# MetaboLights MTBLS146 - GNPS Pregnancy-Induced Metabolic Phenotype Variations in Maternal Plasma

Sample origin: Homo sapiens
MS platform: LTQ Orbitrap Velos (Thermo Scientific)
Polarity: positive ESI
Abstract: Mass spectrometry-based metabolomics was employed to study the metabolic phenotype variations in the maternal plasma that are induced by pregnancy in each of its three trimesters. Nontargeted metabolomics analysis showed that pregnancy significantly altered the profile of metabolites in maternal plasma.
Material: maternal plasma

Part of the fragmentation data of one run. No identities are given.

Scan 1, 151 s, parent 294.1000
132.099 (181), 133.109 (101), 160.094 (999), 161.068 (759), 247.181 (67), 248.165 (122)

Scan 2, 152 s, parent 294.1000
132.114 (156), 133.121 (97), 160.088 (999), 161.085 (799), 247.154 (59), 248.171 (121)

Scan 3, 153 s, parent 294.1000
132.089 (176), 133.094 (94), 160.102 (999), 161.041 (736), 247.150 (57), 248.125 (123)

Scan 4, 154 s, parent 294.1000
132.094 (162), 133.114 (93), 160.098 (999), 161.063 (729), 247.168 (60), 248.147 (117)

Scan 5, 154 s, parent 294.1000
132.078 (177), 133.075 (94), 160.049 (999), 161.035 (696), 247.101 (67), 248.084 (100)

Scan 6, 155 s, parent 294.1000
132.103 (165), 133.097 (79), 160.055 (999), 161.049 (599), 247.136 (65), 248.144 (95)

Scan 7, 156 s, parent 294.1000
132.099 (180), 133.101 (102), 160.078 (999), 161.065 (719), 247.134 (66), 248.130 (108)

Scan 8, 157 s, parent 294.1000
132.094 (182), 133.097 (94), 160.082 (999), 161.065 (725), 247.128 (64), 248.136 (102)

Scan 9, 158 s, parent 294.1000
132.139 (177), 133.144 (107), 160.113 (999), 161.086 (775), 247.170 (74), 248.167 (116)

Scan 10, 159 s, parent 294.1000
132.126 (181), 133.134 (60), 160.101 (999), 161.077 (425), 247.154 (81), 248.158 (72)

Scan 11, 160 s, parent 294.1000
132.090 (189), 133.082 (108), 160.069 (999), 161.046 (709), 247.151 (68), 248.117 (100)

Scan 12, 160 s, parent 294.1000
132.077 (172), 133.095 (76), 160.077 (999), 161.075 (591), 247.139 (74), 248.135 (103)

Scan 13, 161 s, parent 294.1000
132.073 (151), 133.074 (69), 160.091 (999), 161.065 (486), 247.161 (72), 248.130 (79)

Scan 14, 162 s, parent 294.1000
132.083 (170), 133.071 (80), 160.043 (999), 161.033 (659), 247.103 (76), 248.119 (98)

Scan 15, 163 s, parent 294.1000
132.129 (185), 133.126 (99), 160.088 (999), 161.094 (753), 247.188 (62), 248.208 (123)

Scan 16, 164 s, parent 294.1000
132.098 (191), 133.056 (99), 160.083 (999), 161.062 (763), 247.139 (69), 248.161 (127)

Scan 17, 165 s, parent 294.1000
132.085 (177), 133.086 (102), 160.109 (999), 161.040 (744), 247.098 (62), 248.125 (119)

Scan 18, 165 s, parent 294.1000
132.107 (172), 133.093 (74), 160.077 (999), 161.073 (561), 247.164 (75), 248.158 (92)

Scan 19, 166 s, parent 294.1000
132.085 (181), 133.088 (70), 160.102 (999), 161.062 (641), 247.142 (62), 248.131 (83)

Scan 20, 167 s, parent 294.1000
132.078 (182), 133.070 (105), 160.064 (999), 161.021 (843), 247.129 (56), 248.143 (137)

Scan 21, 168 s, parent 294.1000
132.128 (197), 133.108 (104), 160.108 (999), 161.074 (813), 247.147 (55), 248.171 (130)

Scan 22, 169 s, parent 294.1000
132.099 (193), 133.108 (79), 160.076 (999), 161.077 (549), 247.144 (68), 248.133 (94)

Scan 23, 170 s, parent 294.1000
132.072 (195), 133.069 (100), 160.072 (999), 161.044 (762), 247.132 (60), 248.141 (117)

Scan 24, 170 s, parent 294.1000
132.103 (169), 133.103 (93), 160.078 (999), 161.067 (732), 247.123 (61), 248.144 (112)

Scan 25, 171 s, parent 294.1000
132.120 (185), 133.102 (75), 160.060 (999), 161.065 (562), 247.172 (84), 248.145 (87)

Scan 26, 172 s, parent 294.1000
132.094 (178), 133.101 (91), 160.092 (999), 161.055 (757), 247.154 (65), 248.127 (115)

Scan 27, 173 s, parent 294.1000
132.142 (176), 133.116 (70), 160.092 (999), 161.080 (503), 247.158 (73), 248.167 (77)

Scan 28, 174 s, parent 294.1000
132.089 (183), 133.086 (100), 160.082 (999), 161.046 (758), 247.117 (58), 248.119 (121)

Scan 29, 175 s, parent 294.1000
132.095 (179), 133.100 (97), 160.102 (999), 161.051 (808), 247.149 (54), 248.116 (118)

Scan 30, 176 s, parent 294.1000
132.106 (180), 133.123 (77), 160.106 (999), 161.053 (546), 247.115 (82), 248.126 (88)

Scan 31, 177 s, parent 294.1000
132.100 (180), 133.083 (71), 160.084 (999), 161.065 (522), 247.178 (77), 248.157 (80)

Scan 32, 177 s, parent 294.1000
132.068 (158), 133.081 (72), 160.061 (999), 161.035 (508), 247.141 (67), 248.119 (82)

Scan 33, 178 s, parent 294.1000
132.094 (168), 133.115 (75), 160.109 (999), 161.076 (641), 247.183 (67), 248.168 (103)

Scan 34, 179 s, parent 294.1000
132.100 (180), 133.093 (83), 160.063 (999), 161.072 (623), 247.115 (77), 248.184 (105)

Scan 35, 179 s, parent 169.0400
109.099 (32), 125.089 (14), 126.054 (83), 127.083 (18), 133.071 (12), 137.076 (14), 141.020 (999), 142.105 (37), 151.062 (107), 152.011 (342)

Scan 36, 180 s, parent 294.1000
132.081 (170), 133.092 (72), 160.086 (999), 161.046 (533), 247.114 (78), 248.120 (85)

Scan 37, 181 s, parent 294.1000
132.129 (179), 133.106 (86), 160.159 (999), 161.096 (713), 247.164 (59), 248.171 (109)

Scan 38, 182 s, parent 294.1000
132.111 (183), 133.101 (81), 160.068 (999), 161.087 (665), 247.105 (74), 248.126 (90)

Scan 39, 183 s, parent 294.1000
132.093 (178), 133.089 (107), 160.078 (999), 161.053 (770), 247.104 (66), 248.128 (118)

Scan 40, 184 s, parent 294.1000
132.115 (187), 133.127 (101), 160.098 (999), 161.073 (708), 247.153 (72), 248.129 (119)

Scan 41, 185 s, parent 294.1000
132.110 (176), 133.121 (80), 160.083 (999), 161.096 (617), 247.147 (69), 248.180 (85)

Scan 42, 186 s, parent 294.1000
132.095 (169), 133.082 (60), 160.060 (999), 161.068 (487), 247.144 (80), 248.129 (77)

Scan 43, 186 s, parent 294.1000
132.072 (188), 133.090 (92), 160.067 (999), 161.037 (680), 247.117 (70), 248.125 (108)

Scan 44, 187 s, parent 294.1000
132.097 (179), 133.081 (64), 160.065 (999), 161.074 (534), 247.149 (74), 248.189 (89)

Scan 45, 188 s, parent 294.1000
132.087 (183), 133.070 (67), 160.061 (999), 161.024 (430), 247.118 (86), 248.109 (71)

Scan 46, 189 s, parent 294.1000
132.091 (174), 133.097 (98), 160.103 (999), 161.067 (657), 247.128 (65), 248.110 (88)

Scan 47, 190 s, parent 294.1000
132.127 (181), 133.119 (100), 160.108 (999), 161.080 (711), 247.206 (59), 248.183 (106)

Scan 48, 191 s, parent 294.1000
132.059 (172), 133.058 (90), 160.072 (999), 161.049 (718), 247.127 (60), 248.117 (115)

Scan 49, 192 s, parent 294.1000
132.084 (168), 133.072 (60), 160.111 (999), 161.063 (514), 247.125 (75), 248.174 (82)

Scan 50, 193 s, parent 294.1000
132.057 (181), 133.081 (101), 160.051 (999), 161.048 (764), 247.097 (66), 248.133 (131)

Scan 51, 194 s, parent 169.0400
98.104 (10), 126.057 (100), 127.139 (10), 137.038 (16), 141.022 (999), 141.960 (44), 151.084 (65), 151.985 (342)

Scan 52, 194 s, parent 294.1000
132.118 (175), 133.109 (99), 160.090 (999), 161.072 (707), 247.122 (55), 248.154 (106)

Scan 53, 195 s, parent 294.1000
132.098 (181), 133.106 (92), 160.089 (999), 161.067 (708), 247.159 (57), 248.165 (115)

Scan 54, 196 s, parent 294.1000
132.105 (180), 133.080 (91), 160.068 (999), 161.047 (674), 247.139 (66), 248.120 (108)

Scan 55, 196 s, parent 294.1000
132.095 (179), 133.110 (58), 160.051 (999), 161.049 (487), 247.124 (79), 248.119 (70)

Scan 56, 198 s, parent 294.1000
132.132 (184), 133.114 (102), 160.082 (999), 161.070 (774), 247.128 (72), 248.177 (116)

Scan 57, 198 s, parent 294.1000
132.080 (197), 133.048 (90), 160.061 (999), 161.053 (757), 247.122 (67), 248.098 (96)

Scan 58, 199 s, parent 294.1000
132.102 (163), 133.112 (80), 160.100 (999), 161.079 (586), 247.201 (77), 248.142 (91)

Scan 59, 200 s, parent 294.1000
132.118 (179), 133.085 (101), 160.085 (999), 161.068 (825), 247.130 (54), 248.153 (131)

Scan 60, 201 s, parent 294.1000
132.103 (192), 133.093 (75), 160.042 (999), 161.043 (621), 247.120 (67), 248.130 (94)

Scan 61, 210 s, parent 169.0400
98.067 (14), 125.126 (24), 126.085 (79), 137.168 (18), 141.076 (999), 142.055 (28), 151.012 (105), 152.044 (359)

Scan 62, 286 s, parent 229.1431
71.052 (16), 83.118 (46), 101.093 (24), 111.046 (65), 129.101 (383), 141.110 (46), 142.109 (104), 147.092 (425), 193.116 (130), 211.122 (999)

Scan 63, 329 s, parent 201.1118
101.117 (39), 111.087 (269), 129.103 (962), 147.106 (78), 153.150 (23), 155.018 (18), 165.090 (22), 169.128 (16), 173.162 (20), 183.113 (999)

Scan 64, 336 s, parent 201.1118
111.102 (281), 129.105 (960), 147.105 (67), 153.096 (17), 155.116 (19), 157.051 (14), 165.143 (20), 169.009 (22), 173.108 (21), 183.121 (999)

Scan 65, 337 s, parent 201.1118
101.105 (50), 111.078 (288), 129.082 (978), 147.162 (71), 153.158 (22), 155.054 (24), 165.106 (26), 169.051 (20), 173.177 (20), 183.122 (999)

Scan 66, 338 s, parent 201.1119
111.113 (277), 129.074 (943), 147.073 (76), 153.171 (19), 155.118 (20), 157.094 (13), 165.110 (24), 169.088 (18), 173.145 (16), 183.123 (999)

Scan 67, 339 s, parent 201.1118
111.128 (293), 129.122 (989), 147.138 (69), 153.190 (18), 155.025 (18), 159.137 (17), 165.156 (28), 169.084 (16), 173.211 (18), 183.104 (999)

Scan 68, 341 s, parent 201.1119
101.115 (41), 111.084 (265), 129.088 (949), 147.083 (71), 153.119 (21), 155.088 (21), 165.127 (23), 169.113 (29), 173.138 (22), 183.107 (999)

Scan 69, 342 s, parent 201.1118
101.073 (43), 111.086 (284), 129.068 (999), 147.079 (79), 153.087 (18), 154.948 (24), 157.004 (17), 165.182 (24), 168.986 (18), 183.074 (974)

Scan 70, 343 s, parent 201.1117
101.104 (41), 111.115 (293), 129.114 (958), 145.117 (14), 147.101 (73), 155.095 (27), 165.195 (27), 169.117 (28), 173.198 (18), 183.137 (999)

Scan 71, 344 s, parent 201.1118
101.132 (39), 111.103 (303), 129.069 (948), 147.112 (75), 153.115 (19), 155.126 (19), 157.174 (18), 165.091 (28), 169.031 (20), 183.119 (999)

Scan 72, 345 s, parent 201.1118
101.047 (43), 111.051 (279), 129.089 (934), 147.061 (72), 153.122 (18), 155.082 (20), 159.201 (16), 165.099 (22), 169.142 (28), 183.108 (999)

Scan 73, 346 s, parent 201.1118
101.109 (39), 111.078 (254), 129.077 (968), 147.082 (59), 153.090 (23), 155.038 (24), 157.056 (18), 165.103 (24), 169.044 (23), 183.099 (999)

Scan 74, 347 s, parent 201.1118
101.121 (42), 111.093 (281), 129.096 (999), 147.052 (67), 153.135 (22), 155.096 (23), 165.130 (17), 169.036 (20), 173.092 (22), 183.073 (923)

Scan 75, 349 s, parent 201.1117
101.052 (43), 111.083 (295), 129.015 (994), 147.058 (72), 155.092 (25), 157.027 (18), 165.116 (28), 169.062 (28), 173.051 (20), 183.063 (999)

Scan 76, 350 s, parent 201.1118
101.085 (40), 111.050 (292), 129.054 (999), 147.081 (71), 153.040 (22), 155.056 (24), 165.097 (19), 169.060 (22), 173.085 (19), 183.098 (946)

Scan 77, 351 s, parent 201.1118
101.121 (40), 111.085 (283), 129.047 (969), 153.099 (21), 155.079 (22), 157.082 (18), 165.093 (22), 168.996 (21), 173.060 (15), 183.068 (999)

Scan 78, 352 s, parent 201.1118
101.113 (37), 111.102 (281), 129.099 (959), 147.110 (68), 153.134 (22), 155.133 (22), 165.164 (27), 169.059 (23), 173.129 (22), 183.104 (999)

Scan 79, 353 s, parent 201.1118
101.134 (43), 111.094 (292), 129.074 (999), 147.077 (63), 153.078 (21), 154.994 (25), 165.095 (27), 169.045 (25), 173.030 (25), 183.116 (988)

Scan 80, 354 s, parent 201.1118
101.101 (39), 111.085 (283), 129.084 (987), 147.082 (66), 153.110 (20), 155.046 (21), 157.122 (21), 165.100 (21), 169.107 (19), 183.098 (999)

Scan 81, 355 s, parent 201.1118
111.123 (283), 129.102 (999), 145.151 (15), 147.102 (67), 155.046 (23), 157.056 (14), 165.136 (22), 169.031 (24), 173.191 (15), 183.118 (942)

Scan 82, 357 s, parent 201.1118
111.114 (298), 129.138 (896), 147.110 (56), 153.135 (20), 155.150 (21), 157.185 (21), 165.138 (22), 169.062 (29), 173.104 (16), 183.156 (999)

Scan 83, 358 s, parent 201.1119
101.133 (33), 111.096 (279), 129.085 (954), 147.112 (71), 153.130 (18), 155.148 (18), 165.171 (26), 169.038 (24), 173.137 (22), 183.115 (999)

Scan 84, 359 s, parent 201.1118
101.090 (36), 111.077 (297), 129.053 (999), 147.086 (72), 153.043 (20), 155.031 (26), 165.148 (19), 169.025 (23), 173.104 (25), 183.091 (981)

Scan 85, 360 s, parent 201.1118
101.120 (42), 111.095 (299), 129.099 (989), 147.103 (68), 155.029 (23), 159.142 (16), 165.144 (30), 169.026 (28), 173.151 (19), 183.092 (999)

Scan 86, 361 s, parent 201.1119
101.121 (44), 111.093 (297), 129.052 (999), 147.087 (75), 155.075 (24), 157.035 (16), 165.098 (28), 169.043 (28), 173.085 (17), 183.112 (955)

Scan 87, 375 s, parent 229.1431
71.045 (15), 101.116 (35), 111.119 (77), 129.103 (362), 141.139 (48), 142.152 (32), 147.054 (435), 183.099 (13), 193.127 (115), 211.131 (999)

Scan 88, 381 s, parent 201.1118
101.064 (41), 111.108 (280), 129.104 (989), 147.106 (66), 153.105 (24), 155.058 (16), 165.137 (24), 169.049 (21), 173.142 (18), 183.117 (999)

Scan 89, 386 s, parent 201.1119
101.077 (40), 111.114 (285), 129.104 (998), 147.065 (69), 153.169 (18), 155.064 (17), 165.102 (23), 169.024 (28), 173.222 (17), 183.091 (999)

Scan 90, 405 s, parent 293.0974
88.126 (13), 114.150 (32), 132.140 (999), 134.099 (34), 149.183 (19), 247.138 (620), 249.006 (50), 261.059 (20), 275.186 (56)

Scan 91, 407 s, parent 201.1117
101.133 (30), 111.120 (282), 129.102 (935), 147.087 (79), 153.081 (17), 155.114 (21), 157.057 (19), 169.032 (34), 173.146 (20), 183.135 (999)

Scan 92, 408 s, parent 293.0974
132.160 (999), 134.122 (27), 149.116 (14), 247.135 (590), 249.075 (51), 261.249 (16), 274.315 (12), 275.241 (55)

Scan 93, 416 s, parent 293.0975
132.149 (999), 134.121 (28), 149.183 (15), 247.149 (603), 249.059 (61), 261.275 (17), 275.247 (56)

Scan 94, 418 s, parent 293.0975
132.147 (999), 134.123 (32), 149.143 (22), 247.140 (639), 249.074 (57), 261.200 (13), 275.237 (52)

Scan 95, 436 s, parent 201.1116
111.055 (307), 129.024 (938), 147.041 (73), 153.086 (24), 155.066 (21), 159.085 (17), 165.129 (28), 169.081 (27), 173.155 (15), 183.070 (999)

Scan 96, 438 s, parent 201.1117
101.118 (39), 111.067 (271), 129.098 (999), 147.077 (70), 153.128 (26), 155.070 (23), 165.140 (21), 169.096 (24), 173.184 (17), 183.091 (984)

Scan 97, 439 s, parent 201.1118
101.120 (33), 111.137 (294), 129.082 (984), 147.096 (73), 155.088 (26), 159.155 (18), 165.112 (30), 169.157 (20), 173.110 (21), 183.088 (999)

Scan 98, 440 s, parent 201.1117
101.114 (43), 111.095 (298), 129.068 (943), 147.099 (77), 153.077 (20), 154.963 (19), 165.172 (19), 169.130 (23), 173.156 (20), 183.118 (999)

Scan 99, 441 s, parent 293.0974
88.121 (12), 114.156 (33), 132.143 (999), 134.160 (31), 149.197 (18), 247.119 (611), 249.104 (49), 261.215 (12), 275.204 (49)

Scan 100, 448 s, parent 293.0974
88.116 (14), 132.141 (999), 134.087 (30), 149.080 (10), 247.111 (582), 249.019 (44), 261.208 (11), 275.198 (27)
